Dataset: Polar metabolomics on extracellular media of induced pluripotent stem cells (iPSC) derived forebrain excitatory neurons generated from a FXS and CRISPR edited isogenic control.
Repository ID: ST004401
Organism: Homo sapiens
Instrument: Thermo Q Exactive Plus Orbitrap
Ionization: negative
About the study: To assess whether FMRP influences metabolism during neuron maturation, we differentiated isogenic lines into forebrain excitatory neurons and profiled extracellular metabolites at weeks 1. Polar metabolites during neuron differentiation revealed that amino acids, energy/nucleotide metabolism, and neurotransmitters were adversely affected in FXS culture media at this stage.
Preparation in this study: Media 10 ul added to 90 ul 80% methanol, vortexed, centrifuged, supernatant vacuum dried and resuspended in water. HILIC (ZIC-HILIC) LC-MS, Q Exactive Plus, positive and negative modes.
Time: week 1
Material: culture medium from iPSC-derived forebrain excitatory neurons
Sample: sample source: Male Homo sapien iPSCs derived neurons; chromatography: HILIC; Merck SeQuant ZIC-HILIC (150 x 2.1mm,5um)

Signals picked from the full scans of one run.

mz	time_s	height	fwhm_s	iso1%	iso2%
146.071	811	1.3e5	32	-	-
116.024	811	1.3e5	17	-	-
150.030	811	1.2e5	17	-	-
117.019	811	1.2e5	6	-	-
173.083	811	1.2e5	19	-	-
94.003	811	1.2e5	7	-	-
138.066	811	1.1e5	9	-	-
174.066	811	1.0e5	17	-	-
158.046	811	9.7e4	30	-	-
160.062	811	9.6e4	7	-	-
108.056	811	9.5e4	20	-	-
205.073	811	9.0e4	9	-	-
135.030	811	8.7e4	22	-	-
138.030	811	8.5e4	22	-	-
120.019	811	8.3e4	20	-	-
140.046	811	8.1e4	9	-	-
191.057	811	8.0e4	19	-	-
178.062	811	7.7e4	6	-	-
188.057	811	7.6e4	20	-	-
135.067	811	7.5e4	19	-	-
199.062	811	7.4e4	28	-	-
162.078	811	7.3e4	9	-	-
98.035	811	7.3e4	6	-	-
200.094	811	7.2e4	30	-	-
147.030	811	7.1e4	9	-	-
96.055	811	7.1e4	9	-	-
135.019	811	6.9e4	7	-	-
146.054	811	6.9e4	9	-	-
176.046	811	6.7e4	19	-	-
156.056	811	6.6e4	16	-	-
137.046	811	6.5e4	6	-	-
170.046	811	6.4e4	6	-	-
191.093	811	6.4e4	19	-	-
176.057	811	6.3e4	9	-	-
169.051	811	6.2e4	17	-	-
123.030	811	6.2e4	6	-	-
143.035	811	5.9e4	17	-	-
79.029	811	5.8e4	4	-	-
229.084	811	5.6e4	6	-	-
151.062	811	5.6e4	12	-	-
118.004	811	5.4e4	16	-	-
185.046	811	5.4e4	32	-	-
199.073	811	5.4e4	13	-	-
226.073	811	5.3e4	9	5	-
149.035	811	5.3e4	9	-	-
177.041	811	5.1e4	7	-	-
242.105	811	5.1e4	8	-	-
172.051	811	5.0e4	32	-	-
100.003	811	4.9e4	7	-	-
115.014	811	4.8e4	4	-	-
155.035	811	4.8e4	17	-	-
190.062	811	4.8e4	20	-	-
94.040	811	4.4e4	6	-	-
117.045	811	4.4e4	9	-	-
148.062	811	4.4e4	20	-	-
146.046	811	4.3e4	4	-	-
126.030	811	4.2e4	7	-	-
144.019	811	4.1e4	6	-	-
220.084	811	4.0e4	4	-	-
219.088	811	3.9e4	7	-	-
84.019	811	3.8e4	6	-	-
153.030	811	3.8e4	10	-	-
147.055	811	3.7e4	10	-	-
158.054	811	3.7e4	17	-	-
188.093	811	3.6e4	30	-	-
201.089	811	3.4e4	17	-	-
141.030	811	3.4e4	10	-	-
215.093	811	3.2e4	19	-	-
187.073	811	3.2e4	9	-	-
155.045	811	3.1e4	7	-	-
172.070	811	3.1e4	6	-	-
207.088	811	3.0e4	9	-	-
162.030	813	4.5e4	16	-	-
125.899	813	3.0e4	6	-	-
80.964	814	3.0e5	10	-	-
165.018	816	3.3e4	65	-	-
176.941	817	3.6e4	116	-	-
182.046	819	3.6e4	29	-	-
112.936	820	5.0e4	12	-	-
117.055	820	4.1e4	93	-	-
170.046	820	3.3e4	7	-	-
82.028	822	2.7e5	35	-	-
111.019	822	2.6e5	23	-	-
134.046	822	2.2e5	6	-	-
162.959	822	1.1e5	29	-	-
94.003	822	8.6e4	7	-	-
117.020	822	6.6e4	7	-	-
158.071	822	5.2e4	19	-	-
176.057	822	5.0e4	7	-	-
135.019	822	4.7e4	17	-	-
84.019	822	4.5e4	6	-	-
217.073	822	4.0e4	19	-	-
132.039	822	3.6e4	6	-	-
177.041	822	3.6e4	7	-	-
79.029	822	3.5e4	7	-	-
117.928	823	2.7e5	64	-	-
125.899	823	3.8e4	9	-	-
76.003	823	3.8e4	6	-	-
104.024	823	3.5e4	6	-	-
94.040	823	3.4e4	6	-	-
230.068	823	3.2e4	13	-	-
126.935	826	2.8e5	9	-	-
168.102	826	3.1e4	19	-	-
136.051	829	2.1e5	4	-	-
158.943	830	3.1e4	51	-	-
115.029	830	3.0e4	20	-	-
94.003	832	1.0e5	9	-	-
117.020	832	8.4e4	7	-	-
159.030	832	6.6e4	9	-	-
191.057	832	6.6e4	7	-	-
147.030	832	6.5e4	7	-	-
137.046	832	5.0e4	9	-	-
162.030	832	4.7e4	9	-	-
232.084	832	4.6e4	10	-	-
169.051	832	4.6e4	6	-	-
199.073	832	4.6e4	7	-	-
71.012	832	4.4e4	25	-	-
185.046	832	4.3e4	7	-	-
172.051	832	4.2e4	7	-	-
203.057	832	4.1e4	7	-	-
180.077	832	4.1e4	42	-	-
104.024	832	3.9e4	6	-	-
94.040	832	3.9e4	7	-	-
176.082	832	3.6e4	7	-	-
141.066	832	3.1e4	28	-	-
217.073	833	3.2e4	9	-	-
219.175	833	3.0e4	17	-	-
134.046	836	2.4e5	4	-	-
125.899	836	3.2e4	7	-	-
121.028	838	2.1e5	54	8	-
192.919	839	3.4e4	39	-	-
116.923	839	3.0e4	33	-	-
74.992	840	2.0e5	4	-	-
75.993	840	3.4e4	122	-	-
151.062	842	5.7e4	6	-	-
155.035	842	4.1e4	7	-	-
170.046	842	3.9e4	9	-	-
143.035	842	3.9e4	6	-	-
164.890	842	3.9e4	23	-	-
79.029	842	3.7e4	20	-	-
164.939	842	3.6e4	39	-	-
123.030	842	3.5e4	20	-	-
180.077	842	3.2e4	10	-	-
182.046	842	3.1e4	6	-	-
115.029	842	3.0e4	7	-	-
134.046	843	2.2e5	13	-	-
76.990	843	4.0e4	209	-	-
156.942	845	1.2e5	90	-	-
156.066	848	2.9e4	17	-	-
144.066	852	3.2e4	32	-	-
128.034	855	2.0e5	17	-	-
165.074	855	3.7e4	16	-	-
126.935	856	2.8e5	6	-	-
111.019	856	2.3e5	64	-	-
133.040	856	1.2e5	22	-	-
214.073	856	1.1e5	20	-	-
184.062	856	1.1e5	19	-	-
213.089	856	7.2e4	10	-	-
200.094	856	7.0e4	16	-	-
147.030	856	6.7e4	22	-	-
212.094	856	6.5e4	20	-	-
200.057	856	6.4e4	25	-	-
205.073	856	6.3e4	41	-	-
158.035	856	6.0e4	19	-	-
134.071	856	5.8e4	32	-	-
176.046	856	5.7e4	13	-	-
159.030	856	5.6e4	33	-	-
203.057	856	5.5e4	20	-	-
89.013	856	5.3e4	22	-	-
137.046	856	5.2e4	12	-	-
135.019	856	5.1e4	19	-	-
148.062	856	4.5e4	33	-	-
176.082	856	4.4e4	9	-	-
147.055	856	4.1e4	16	-	-
176.057	856	3.8e4	44	-	-
218.068	856	3.8e4	9	-	-
180.077	856	3.7e4	25	-	-
146.046	856	3.6e4	7	-	-
149.054	856	3.4e4	22	-	-
212.057	856	3.4e4	9	-	-
220.084	856	3.2e4	9	-	-
172.070	856	3.2e4	6	-	-
122.071	856	3.1e4	13	-	-
116.932	856	3.0e4	7	-	-
82.028	858	2.5e5	17	-	-
93.008	858	1.8e5	29	-	-
172.062	858	1.5e5	33	-	-
116.024	858	1.2e5	22	-	-
152.046	858	1.0e5	32	-	-
120.019	858	9.0e4	22	-	-
174.066	858	8.9e4	20	-	-
199.073	858	6.4e4	16	-	-
211.073	858	5.8e4	19	-	-
217.073	858	5.5e4	17	-	-
177.041	858	5.3e4	23	-	-
155.035	858	5.2e4	20	-	-
172.051	858	4.9e4	30	-	-
240.089	858	4.7e4	6	-	-
190.062	858	4.5e4	36	-	-
185.046	858	4.5e4	19	-	-
